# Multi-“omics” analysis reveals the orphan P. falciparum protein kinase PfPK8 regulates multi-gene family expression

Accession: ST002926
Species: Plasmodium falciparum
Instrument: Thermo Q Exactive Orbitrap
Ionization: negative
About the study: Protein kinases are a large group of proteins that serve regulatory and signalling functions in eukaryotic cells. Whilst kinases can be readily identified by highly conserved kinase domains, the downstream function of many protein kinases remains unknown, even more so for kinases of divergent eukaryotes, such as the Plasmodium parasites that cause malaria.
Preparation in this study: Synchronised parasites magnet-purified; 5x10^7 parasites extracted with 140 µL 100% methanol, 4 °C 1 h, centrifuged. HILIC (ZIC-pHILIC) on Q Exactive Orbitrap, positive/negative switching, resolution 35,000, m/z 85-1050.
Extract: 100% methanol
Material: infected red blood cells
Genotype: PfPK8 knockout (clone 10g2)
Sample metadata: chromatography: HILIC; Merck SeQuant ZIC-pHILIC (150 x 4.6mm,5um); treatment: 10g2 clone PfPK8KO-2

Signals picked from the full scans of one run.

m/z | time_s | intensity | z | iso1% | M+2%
470.166 | 883 | 7.9e4 | - | - | -
415.112 | 883 | 5.4e4 | - | - | -
114.020 | 884 | 2.6e5 | - | - | -
229.012 | 884 | 2.5e5 | - | - | -
265.068 | 884 | 2.3e5 | - | - | -
225.062 | 884 | 1.0e5 | - | - | -
470.116 | 884 | 6.7e4 | - | - | -
242.140 | 884 | 6.1e4 | - | - | -
448.134 | 885 | 3.7e5 | 1 | 17 | -
354.072 | 885 | 3.0e5 | - | - | -
456.066 | 885 | 2.1e5 | - | - | -
495.159 | 885 | 1.7e5 | - | - | -
287.100 | 885 | 1.2e5 | - | - | -
254.080 | 885 | 1.2e5 | - | - | -
811.264 | 885 | 9.7e4 | - | - | -
670.176 | 885 | 9.6e4 | - | - | -
517.141 | 885 | 6.6e4 | - | - | -
789.141 | 886 | 3.5e5 | 1 | 27 | -
631.200 | 886 | 3.4e5 | 1 | 9 | -
678.226 | 886 | 2.2e5 | 1 | 32 | -
653.181 | 886 | 7.8e4 | - | - | -
858.289 | 886 | 6.6e4 | - | - | -
302.100 | 886 | 5.9e4 | - | - | -
489.144 | 886 | 5.7e4 | - | - | -
156.067 | 886 | 5.1e4 | - | - | -
542.186 | 886 | 5.0e4 | - | - | -
725.251 | 887 | 1.7e5 | - | - | -
972.208 | 887 | 1.7e5 | 1 | 36 | -
242.080 | 887 | 1.3e5 | - | - | -
117.009 | 887 | 9.8e4 | - | - | -
908.318 | 887 | 6.6e4 | - | - | -
362.122 | 888 | 3.3e5 | - | - | -
154.028 | 888 | 1.2e5 | - | - | -
639.133 | 888 | 1.2e5 | - | - | -
814.266 | 888 | 1.2e5 | 1 | 45 | -
861.293 | 888 | 1.2e5 | 1 | 22 | -
337.078 | 888 | 7.1e4 | - | - | -
503.092 | 888 | 6.4e4 | - | - | -
164.072 | 888 | 5.2e4 | - | - | -
498.162 | 888 | 4.9e4 | - | - | -
